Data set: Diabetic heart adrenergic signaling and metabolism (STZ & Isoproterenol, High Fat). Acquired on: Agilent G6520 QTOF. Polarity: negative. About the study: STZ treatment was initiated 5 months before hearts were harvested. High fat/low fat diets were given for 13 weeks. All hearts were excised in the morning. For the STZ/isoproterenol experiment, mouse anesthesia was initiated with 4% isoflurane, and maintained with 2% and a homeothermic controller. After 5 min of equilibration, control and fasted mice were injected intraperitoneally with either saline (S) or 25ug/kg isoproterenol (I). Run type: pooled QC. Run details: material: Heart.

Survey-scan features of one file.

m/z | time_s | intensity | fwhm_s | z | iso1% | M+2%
761.468 | 300 | 1.1e3 | 9 | - | - | -
318.048 | 300 | 8.9e2 | 35 | - | - | -
1088.638 | 301 | 1.7e3 | 56 | - | - | -
264.045 | 301 | 9.3e2 | 28 | - | - | -
311.209 | 302 | 4.8e3 | 25 | 1 | 24 | -
257.219 | 302 | 1.2e3 | 9 | - | - | -
150.033 | 302 | 1.1e3 | 35 | - | - | -
996.551 | 302 | 8.9e2 | 59 | 1 | 38 | -
465.147 | 302 | 8.8e2 | 11 | - | - | -
746.463 | 303 | 1.7e3 | 89 | - | - | -
795.492 | 303 | 1.3e3 | 12 | - | - | -
170.001 | 303 | 1.2e3 | 43 | - | - | -
361.221 | 303 | 1.1e3 | 33 | - | - | -
381.108 | 303 | 9.6e2 | 23 | - | - | -
145.993 | 304 | 2.5e3 | 63 | - | - | -
213.953 | 304 | 2.0e3 | 11 | - | - | -
269.209 | 304 | 1.6e3 | 11 | - | - | -
301.080 | 304 | 1.4e3 | 17 | - | - | -
255.362 | 304 | 1.0e3 | 9 | - | - | -
810.479 | 304 | 9.5e2 | 39 | - | - | -
837.517 | 305 | 2.3e3 | 93 | - | - | -
474.169 | 305 | 1.1e3 | 11 | - | - | -
938.961 | 305 | 9.1e2 | 137 | - | - | -
978.946 | 306 | 4.6e3 | 10 | - | - | -
501.278 | 306 | 1.1e3 | 17 | - | - | -
113.047 | 306 | 1.0e3 | 6 | - | - | -
745.459 | 307 | 2.2e3 | 71 | - | - | -
806.520 | 307 | 1.1e3 | 46 | - | - | -
343.056 | 307 | 1.0e3 | 9 | - | - | -
126.013 | 307 | 8.8e2 | 31 | - | - | -
761.549 | 308 | 1.5e3 | 13 | - | - | -
269.124 | 308 | 1.4e3 | 9 | - | - | -
534.468 | 308 | 1.1e3 | 60 | 1 | 40 | -
241.081 | 309 | 1.8e3 | 64 | - | - | -
719.441 | 309 | 1.6e3 | 95 | - | - | -
183.128 | 309 | 1.3e3 | 22 | - | - | -
97.022 | 310 | 1.7e3 | 62 | - | - | -
474.173 | 310 | 1.3e3 | 55 | - | - | -
301.076 | 310 | 1.2e3 | 32 | - | - | -
149.038 | 310 | 1.1e3 | 41 | - | - | -
168.998 | 311 | 1.8e3 | 38 | - | - | -
203.984 | 311 | 1.1e3 | 56 | - | - | -
287.147 | 311 | 9.5e2 | 22 | - | - | -
310.271 | 312 | 8.9e2 | 31 | - | - | -
962.610 | 313 | 2.7e3 | 47 | - | - | -
892.552 | 313 | 2.4e3 | 64 | 1 | 47 | -
761.530 | 313 | 1.3e3 | 8 | - | - | -
737.506 | 313 | 1.3e3 | 53 | - | - | -
810.489 | 313 | 8.7e2 | 8 | - | - | -
214.142 | 314 | 2.5e3 | 18 | - | - | -
832.597 | 314 | 1.6e3 | 34 | 1 | 47 | -
269.120 | 315 | 1.3e3 | 8 | - | - | -
211.118 | 315 | 1.1e3 | 6 | - | - | -
891.563 | 316 | 3.0e3 | 63 | - | - | -
253.132 | 316 | 2.2e3 | 21 | - | - | -
752.523 | 316 | 1.1e3 | 12 | - | - | -
752.426 | 316 | 9.7e2 | 10 | - | - | -
834.503 | 316 | 8.8e2 | 67 | - | - | -
763.536 | 316 | 8.4e2 | 9 | - | - | -
961.606 | 316 | 3.9e3 | 59 | - | - | -
185.109 | 317 | 1.3e3 | 7 | - | - | -
806.519 | 317 | 1.1e3 | 12 | - | - | -
743.479 | 318 | 1.1e3 | 25 | - | - | -
963.612 | 318 | 1.0e3 | 42 | - | - | -
326.017 | 318 | 9.4e2 | 5 | - | - | -
842.919 | 318 | 8.5e2 | 5 | - | - | -
913.588 | 319 | 1.5e3 | 9 | - | - | -
212.056 | 320 | 1.9e3 | 47 | - | - | -
169.113 | 321 | 2.4e3 | 23 | - | - | -
211.121 | 321 | 2.0e3 | 17 | - | - | -
211.991 | 322 | 2.9e3 | 11 | - | - | -
761.530 | 323 | 1.7e3 | 18 | - | - | -
1051.029 | 323 | 1.5e3 | 70 | - | - | -
268.209 | 323 | 8.5e2 | 8 | - | - | -
760.464 | 325 | 2.4e3 | 70 | - | - | -
778.531 | 325 | 9.5e2 | 53 | 1 | 38 | -
496.142 | 325 | 9.1e2 | 24 | - | - | -
115.054 | 325 | 8.7e2 | 41 | - | - | -
145.996 | 326 | 1.6e3 | 9 | - | - | -
271.090 | 326 | 1.0e3 | 22 | - | - | -
769.479 | 327 | 3.8e3 | 30 | - | - | -
938.603 | 327 | 3.2e3 | 73 | - | - | -
108.013 | 327 | 3.0e3 | 38 | - | - | -
227.187 | 327 | 2.8e3 | 18 | 1 | 24 | -
210.088 | 327 | 1.4e3 | 19 | - | - | -
228.120 | 328 | 2.3e3 | 18 | - | - | -
1130.558 | 328 | 1.1e3 | 30 | 1 | 79 | -
845.632 | 328 | 9.9e2 | 11 | - | - | -
721.449 | 328 | 8.7e2 | 13 | - | - | -
573.150 | 329 | 1.4e3 | 18 | - | - | -
501.226 | 330 | 1.1e3 | 11 | - | - | -
939.604 | 330 | 1.0e3 | 30 | - | - | -
315.239 | 331 | 3.4e3 | 23 | 1 | 19 | -
436.081 | 331 | 2.1e3 | 23 | - | - | -
536.135 | 331 | 1.4e3 | 26 | - | - | -
268.206 | 331 | 1.0e3 | 24 | - | - | -
313.224 | 332 | 2.7e3 | 26 | - | - | -
227.184 | 332 | 2.6e3 | 8 | - | - | -
820.512 | 332 | 1.4e3 | 11 | - | - | -
243.185 | 332 | 1.1e3 | 10 | - | - | -
353.327 | 333 | 2.8e3 | 44 | - | - | -
292.157 | 333 | 2.8e3 | 34 | 1 | 27 | -
180.044 | 333 | 1.2e3 | 13 | - | - | -
773.496 | 333 | 1.1e3 | 37 | - | - | -
173.108 | 334 | 4.0e3 | 23 | 1 | 15 | -
1074.609 | 334 | 2.5e3 | 37 | 1 | 46 | -
212.058 | 334 | 1.5e3 | 24 | - | - | -
442.113 | 334 | 9.8e2 | 66 | - | - | -
919.596 | 335 | 3.5e3 | 41 | 1 | 59 | -
478.064 | 335 | 1.5e3 | 39 | - | - | -
241.078 | 335 | 9.5e2 | 12 | - | - | -
203.985 | 335 | 9.4e2 | 28 | - | - | -
535.133 | 336 | 4.7e3 | 31 | - | - | -
761.520 | 336 | 1.2e3 | 11 | - | - | -
213.133 | 336 | 1.2e3 | 18 | - | - | -
349.107 | 336 | 1.1e3 | 23 | - | - | -
430.163 | 336 | 9.4e2 | 10 | - | - | -
778.526 | 336 | 9.3e2 | 11 | - | - | -
845.642 | 337 | 1.5e3 | 20 | - | - | -
1108.586 | 337 | 1.1e3 | 15 | - | - | -
763.515 | 337 | 8.6e2 | 8 | - | - | -
488.226 | 338 | 1.4e3 | 9 | - | - | -
573.137 | 338 | 1.4e3 | 12 | - | - | -
1121.984 | 338 | 1.1e3 | 160 | - | - | -
1056.601 | 339 | 1.1e3 | 35 | - | - | -
381.081 | 339 | 9.2e2 | 12 | - | - | -
558.117 | 340 | 1.5e3 | 28 | - | - | -
254.063 | 340 | 1.2e3 | 11 | - | - | -
718.214 | 341 | 1.8e3 | 30 | - | - | -
609.166 | 341 | 1.6e3 | 39 | - | - | -
647.223 | 341 | 1.2e3 | 7 | - | - | -
464.136 | 342 | 4.5e3 | 36 | 1 | 38 | -
543.120 | 342 | 1.9e3 | 31 | - | - | -
696.233 | 342 | 1.6e3 | 27 | - | - | -
761.464 | 342 | 1.2e3 | 9 | - | - | -
207.001 | 342 | 9.6e2 | 14 | - | - | -
243.183 | 342 | 9.5e2 | 11 | - | - | -
1098.619 | 342 | 8.7e2 | 25 | - | - | -
557.115 | 343 | 4.5e3 | 31 | - | - | -
1048.599 | 343 | 3.3e3 | 37 | 1 | 62 | -
340.992 | 343 | 1.5e3 | 38 | - | - | -
168.009 | 343 | 1.1e3 | 24 | - | - | -
354.329 | 343 | 9.7e2 | 47 | - | - | -
171.003 | 343 | 9.4e2 | 16 | - | - | -
391.270 | 343 | 9.2e2 | 85 | - | - | -
544.111 | 343 | 8.6e2 | 15 | - | - | -
581.207 | 344 | 1.9e3 | 34 | - | - | -
271.089 | 344 | 1.5e3 | 30 | - | - | -
719.216 | 344 | 8.4e2 | 27 | - | - | -
327.015 | 345 | 3.7e3 | 43 | - | - | -
436.087 | 345 | 1.7e3 | 15 | - | - | -
222.080 | 345 | 1.3e3 | 11 | - | - | -
727.518 | 345 | 1.1e3 | 41 | - | - | -
615.073 | 345 | 1.0e3 | 30 | - | - | -
285.086 | 346 | 2.6e3 | 86 | 1 | 26 | -
888.590 | 346 | 2.1e3 | 62 | 1 | 38 | -
1159.955 | 346 | 1.1e3 | 278 | - | - | -
806.517 | 346 | 1.0e3 | 18 | - | - | -
842.937 | 346 | 9.3e2 | 28 | - | - | -
326.020 | 347 | 1.7e3 | 40 | - | - | -
488.228 | 347 | 1.6e3 | 52 | - | - | -
625.237 | 347 | 1.5e3 | 30 | - | - | -
649.216 | 347 | 9.2e2 | 38 | - | - | -
857.332 | 348 | 1.2e3 | 26 | 1 | 51 | -
781.525 | 348 | 1.1e3 | 40 | - | - | -
1057.607 | 348 | 9.3e2 | 36 | - | - | -
743.494 | 348 | 9.1e2 | 18 | - | - | -
134.022 | 348 | 8.5e2 | 33 | - | - | -
380.075 | 349 | 9.5e2 | 79 | - | - | -
466.134 | 350 | 2.1e3 | 35 | - | - | -
1050.606 | 350 | 9.9e2 | 38 | - | - | -
241.199 | 350 | 8.6e2 | 5 | - | - | -
180.049 | 351 | 1.5e3 | 40 | - | - | -
222.085 | 351 | 1.5e3 | 10 | - | - | -
331.249 | 351 | 1.1e3 | 34 | - | - | -
208.058 | 351 | 9.7e2 | 22 | - | - | -
157.005 | 351 | 9.6e2 | 15 | - | - | -
289.042 | 352 | 3.3e3 | 35 | 1 | 26 | -
825.512 | 352 | 2.8e3 | 51 | - | - | -
647.217 | 352 | 1.8e3 | 34 | 1 | 36 | -
177.032 | 352 | 1.2e3 | 39 | - | - | -
810.490 | 352 | 9.6e2 | 11 | - | - | -
502.092 | 352 | 8.7e2 | 35 | - | - | -
465.143 | 353 | 1.8e3 | 14 | - | - | -
870.546 | 353 | 1.7e3 | 12 | - | - | -
845.633 | 353 | 1.3e3 | 13 | - | - | -
382.974 | 353 | 8.9e2 | 30 | - | - | -
766.508 | 354 | 3.2e3 | 75 | - | - | -
774.508 | 355 | 2.0e3 | 68 | - | - | -
853.545 | 355 | 1.2e3 | 14 | - | - | -
1024.599 | 356 | 2.0e3 | 27 | - | - | -
695.439 | 356 | 1.2e3 | 29 | 1 | 46 | -
217.021 | 356 | 1.1e3 | 9 | - | - | -
185.108 | 356 | 1.0e3 | 31 | - | - | -
429.354 | 356 | 1.0e3 | 33 | - | - | -
349.100 | 356 | 9.7e2 | 17 | - | - | -
767.510 | 357 | 1.7e3 | 74 | - | - | -
727.506 | 357 | 1.3e3 | 8 | - | - | -
407.138 | 357 | 1.3e3 | 88 | - | - | -
217.018 | 357 | 1.2e3 | 27 | - | - | -
775.517 | 358 | 1.2e3 | 45 | - | - | -
1025.602 | 359 | 1.3e3 | 32 | - | - | -
157.003 | 359 | 9.0e2 | 25 | - | - | -
780.523 | 360 | 2.2e3 | 71 | - | - | -
254.063 | 360 | 1.3e3 | 22 | - | - | -
736.451 | 360 | 1.1e3 | 10 | - | - | -
887.589 | 361 | 3.4e3 | 58 | - | - | -
161.036 | 361 | 1.6e3 | 78 | - | - | -
822.527 | 361 | 9.4e2 | 9 | - | - | -
882.549 | 361 | 9.0e2 | 43 | 1 | 66 | -
239.063 | 362 | 2.5e3 | 58 | - | - | -
155.098 | 362 | 1.9e3 | 25 | - | - | -
101.018 | 362 | 1.8e3 | 51 | - | - | -
165.083 | 362 | 1.2e3 | 20 | - | - | -
764.508 | 362 | 1.1e3 | 31 | - | - | -
222.088 | 362 | 9.6e2 | 14 | - | - | -
851.552 | 363 | 3.8e3 | 63 | - | - | -
721.455 | 363 | 1.8e3 | 59 | - | - | -
147.077 | 364 | 2.1e3 | 51 | 1 | 17 | -
874.561 | 364 | 1.7e3 | 50 | - | - | -
876.545 | 364 | 1.4e3 | 16 | - | - | -
753.452 | 364 | 9.2e2 | 13 | - | - | -
847.588 | 364 | 8.8e2 | 10 | - | - | -
160.089 | 365 | 1.8e3 | 44 | - | - | -
145.988 | 365 | 1.0e3 | 9 | - | - | -
262.117 | 365 | 8.5e2 | 43 | - | - | -
359.107 | 365 | 8.5e2 | 15 | - | - | -
249.133 | 367 | 2.8e3 | 37 | - | - | -
159.093 | 367 | 2.2e3 | 18 | - | - | -
813.509 | 367 | 1.5e3 | 61 | - | - | -
722.457 | 367 | 1.3e3 | 51 | - | - | -
292.060 | 367 | 9.3e2 | 17 | - | - | -
895.580 | 368 | 1.1e3 | 48 | - | - | -
875.563 | 368 | 1.1e3 | 44 | - | - | -
730.454 | 368 | 1.0e3 | 8 | - | - | -
781.520 | 368 | 9.8e2 | 18 | - | - | -
198.061 | 369 | 2.2e3 | 53 | - | - | -
736.460 | 369 | 8.7e2 | 60 | - | - | -
806.202 | 369 | 8.5e2 | 11 | - | - | -
730.458 | 370 | 1.1e3 | 66 | - | - | -
769.502 | 370 | 1.1e3 | 24 | - | - | -
672.443 | 370 | 9.3e2 | 50 | - | - | -
256.078 | 370 | 8.4e2 | 10 | - | - | -
777.502 | 371 | 2.0e3 | 13 | - | - | -
120.030 | 371 | 9.4e2 | 101 | - | - | -
764.496 | 371 | 9.4e2 | 7 | - | - | -
309.264 | 371 | 9.0e2 | 26 | - | - | -
797.505 | 371 | 8.6e2 | 68 | - | - | -
757.520 | 372 | 1.7e3 | 63 | - | - | -
877.562 | 372 | 1.3e3 | 42 | - | - | -
208.060 | 372 | 1.1e3 | 8 | - | - | -
695.443 | 372 | 1.0e3 | 21 | - | - | -
775.501 | 372 | 1.0e3 | 48 | - | - | -
726.514 | 373 | 3.1e3 | 85 | - | - | -
110.970 | 373 | 1.8e3 | 12 | - | - | -
822.534 | 373 | 1.3e3 | 36 | - | - | -
742.511 | 374 | 3.3e3 | 66 | - | - | -
558.443 | 374 | 9.0e2 | 51 | - | - | -
146.009 | 374 | 9.0e2 | 10 | - | - | -
731.460 | 374 | 9.0e2 | 28 | - | - | -
671.440 | 375 | 1.9e3 | 60 | - | - | -
693.422 | 375 | 8.4e2 | 26 | - | - | -
812.507 | 376 | 2.8e3 | 65 | - | - | -
768.523 | 376 | 2.0e3 | 89 | - | - | -
538.168 | 376 | 1.6e3 | 63 | - | - | -
858.552 | 376 | 1.4e3 | 43 | - | - | -
752.515 | 376 | 9.8e2 | 51 | - | - | -
699.461 | 376 | 9.5e2 | 58 | - | - | -
806.522 | 377 | 1.3e3 | 75 | 1 | 49 | -
711.914 | 377 | 8.9e2 | 46 | - | - | -
803.507 | 377 | 8.5e2 | 11 | - | - | -
722.467 | 377 | 8.4e2 | 6 | - | - | -
852.545 | 378 | 4.3e3 | 70 | - | - | -
243.036 | 378 | 1.7e3 | 28 | - | - | -
1112.951 | 378 | 1.2e3 | 385 | - | - | -
177.080 | 379 | 9.3e2 | 12 | - | - | -
221.057 | 380 | 1.4e3 | 48 | - | - | -
443.115 | 380 | 1.4e3 | 13 | - | - | -
724.475 | 380 | 1.1e3 | 56 | - | - | -
698.459 | 381 | 2.4e3 | 63 | - | - | -
777.512 | 381 | 1.6e3 | 6 | 1 | 57 | -
743.512 | 381 | 1.6e3 | 67 | - | - | -
774.496 | 382 | 1.6e3 | 42 | - | - | -
271.088 | 382 | 1.2e3 | 7 | - | - | -
1009.975 | 382 | 9.3e2 | 162 | - | - | -
208.060 | 382 | 8.4e2 | 6 | - | - | -
756.522 | 384 | 3.0e3 | 62 | - | - | -
856.513 | 384 | 1.1e3 | 26 | - | - | -
782.535 | 385 | 1.5e3 | 60 | - | - | -
871.579 | 385 | 1.5e3 | 50 | 1 | 53 | -
847.593 | 385 | 1.1e3 | 29 | - | - | -
767.519 | 385 | 1.1e3 | 39 | - | - | -
201.101 | 385 | 1.0e3 | 20 | - | - | -
359.099 | 385 | 9.6e2 | 17 | - | - | -
878.559 | 386 | 3.1e3 | 50 | 1 | 69 | -
814.516 | 386 | 1.4e3 | 45 | - | - | -
804.511 | 386 | 1.3e3 | 33 | - | - | -
744.485 | 386 | 1.0e3 | 29 | - | - | -
697.455 | 387 | 3.8e3 | 60 | - | - | -
853.548 | 387 | 2.2e3 | 73 | - | - | -
821.527 | 388 | 2.6e3 | 75 | 1 | 52 | -
803.509 | 388 | 8.9e2 | 11 | - | - | -
256.081 | 388 | 8.6e2 | 19 | - | - | -
855.522 | 389 | 1.3e3 | 34 | - | - | -
92.922 | 389 | 1.3e3 | 67 | - | - | -
827.525 | 390 | 2.8e3 | 73 | - | - | -
825.539 | 390 | 1.8e3 | 22 | - | - | -
292.059 | 390 | 1.5e3 | 71 | - | - | -
479.154 | 390 | 8.7e2 | 72 | - | - | -
846.562 | 391 | 2.4e3 | 49 | - | - | -
738.481 | 391 | 2.4e3 | 97 | 1 | 45 | -
137.016 | 391 | 1.9e3 | 15 | - | - | -
177.079 | 391 | 8.5e2 | 8 | - | - | -
800.511 | 392 | 2.0e3 | 22 | 1 | 57 | -
211.070 | 392 | 1.9e3 | 93 | - | - | -
723.470 | 392 | 1.6e3 | 66 | - | - | -
880.550 | 392 | 1.6e3 | 39 | - | - | -
599.290 | 392 | 1.4e3 | 12 | - | - | -
393.356 | 392 | 1.2e3 | 17 | - | - | -
791.540 | 392 | 1.1e3 | 10 | - | - | -
600.217 | 392 | 9.3e2 | 7 | - | - | -
765.519 | 392 | 9.1e2 | 14 | - | - | -
814.521 | 393 | 1.4e3 | 45 | - | - | -
171.094 | 394 | 4.8e3 | 22 | - | - | -
795.504 | 394 | 4.4e3 | 61 | - | - | -
854.540 | 394 | 2.3e3 | 78 | - | - | -
208.059 | 394 | 1.0e3 | 9 | - | - | -
343.109 | 395 | 2.1e3 | 71 | - | - | -
778.528 | 395 | 1.3e3 | 16 | - | - | -
804.521 | 396 | 1.4e3 | 17 | 1 | 49 | -
719.449 | 396 | 1.2e3 | 24 | - | - | -
368.346 | 396 | 1.1e3 | 58 | - | - | -
249.136 | 397 | 1.3e3 | 4 | - | - | -
856.524 | 397 | 1.2e3 | 30 | - | - | -
855.540 | 397 | 1.1e3 | 35 | - | - | -
881.545 | 397 | 9.5e2 | 27 | - | - | -
828.530 | 398 | 2.5e3 | 85 | - | - | -
796.506 | 398 | 1.8e3 | 63 | - | - | -
802.526 | 398 | 1.7e3 | 97 | - | - | -
329.234 | 398 | 1.5e3 | 9 | - | - | -
271.092 | 398 | 1.1e3 | 9 | - | - | -
777.528 | 398 | 1.1e3 | 29 | - | - | -
483.096 | 398 | 1.0e3 | 24 | - | - | -
693.428 | 398 | 8.9e2 | 32 | - | - | -
800.522 | 399 | 1.8e3 | 31 | - | - | -
128.027 | 399 | 1.6e3 | 104 | - | - | -
838.523 | 399 | 1.5e3 | 131 | 1 | 46 | -
791.530 | 399 | 1.1e3 | 28 | - | - | -
627.476 | 399 | 1.0e3 | 29 | - | - | -
479.157 | 399 | 9.4e2 | 22 | - | - | -
769.488 | 400 | 2.6e3 | 36 | - | - | -
719.454 | 401 | 1.6e3 | 34 | 1 | 59 | -
380.075 | 401 | 1.2e3 | 51 | - | - | -
187.091 | 401 | 1.0e3 | 11 | - | - | -
190.007 | 401 | 8.7e2 | 6 | - | - | -
289.046 | 402 | 1.1e3 | 18 | - | - | -
247.031 | 402 | 1.0e3 | 34 | - | - | -
154.938 | 404 | 1.5e3 | 58 | - | - | -
829.527 | 404 | 1.1e3 | 8 | - | - | -
198.064 | 404 | 1.0e3 | 19 | - | - | -
367.343 | 405 | 3.9e3 | 65 | - | - | -
170.997 | 405 | 1.3e3 | 78 | - | - | -
765.526 | 405 | 1.2e3 | 15 | - | - | -
647.291 | 405 | 8.7e2 | 28 | - | - | -
146.014 | 405 | 8.6e2 | 25 | - | - | -
173.085 | 406 | 1.8e3 | 38 | - | - | -
331.250 | 407 | 1.1e3 | 121 | - | - | -
807.963 | 408 | 1.6e3 | 141 | - | - | -
802.530 | 408 | 1.5e3 | 13 | - | - | -
316.103 | 410 | 1.3e3 | 61 | - | - | -
765.510 | 410 | 1.0e3 | 8 | - | - | -
163.035 | 410 | 8.5e2 | 5 | - | - | -
645.280 | 411 | 3.4e3 | 30 | 1 | 38 | -
830.531 | 411 | 1.1e3 | 90 | - | - | -
404.090 | 411 | 1.0e3 | 14 | - | - | -
242.068 | 412 | 2.5e3 | 76 | - | - | -
227.190 | 414 | 9.3e2 | 34 | - | - | -
221.062 | 414 | 8.7e2 | 20 | - | - | -
208.057 | 415 | 1.1e3 | 33 | - | - | -
129.084 | 416 | 2.0e3 | 22 | - | - | -
211.068 | 416 | 1.3e3 | 11 | - | - | -
829.531 | 416 | 1.1e3 | 92 | - | - | -
177.031 | 416 | 8.4e2 | 15 | - | - | -
846.548 | 417 | 1.7e3 | 11 | - | - | -
778.530 | 417 | 1.1e3 | 38 | - | - | -
856.535 | 417 | 1.1e3 | 56 | - | - | -
641.249 | 417 | 9.7e2 | 10 | - | - | -
801.526 | 417 | 9.3e2 | 14 | - | - | -
937.599 | 417 | 8.9e2 | 44 | - | - | -
187.088 | 418 | 1.8e3 | 24 | - | - | -
679.230 | 418 | 1.3e3 | 14 | 1 | 44 | -
644.269 | 419 | 2.5e3 | 30 | - | - | -
163.032 | 419 | 1.4e3 | 34 | - | - | -
623.291 | 419 | 9.9e2 | 26 | - | - | -
391.271 | 419 | 8.5e2 | 16 | - | - | -
145.078 | 420 | 2.4e3 | 20 | - | - | -
211.070 | 420 | 1.5e3 | 20 | - | - | -
769.498 | 420 | 9.2e2 | 12 | - | - | -
743.506 | 421 | 8.5e2 | 30 | - | - | -
882.502 | 422 | 1.2e3 | 53 | - | - | -
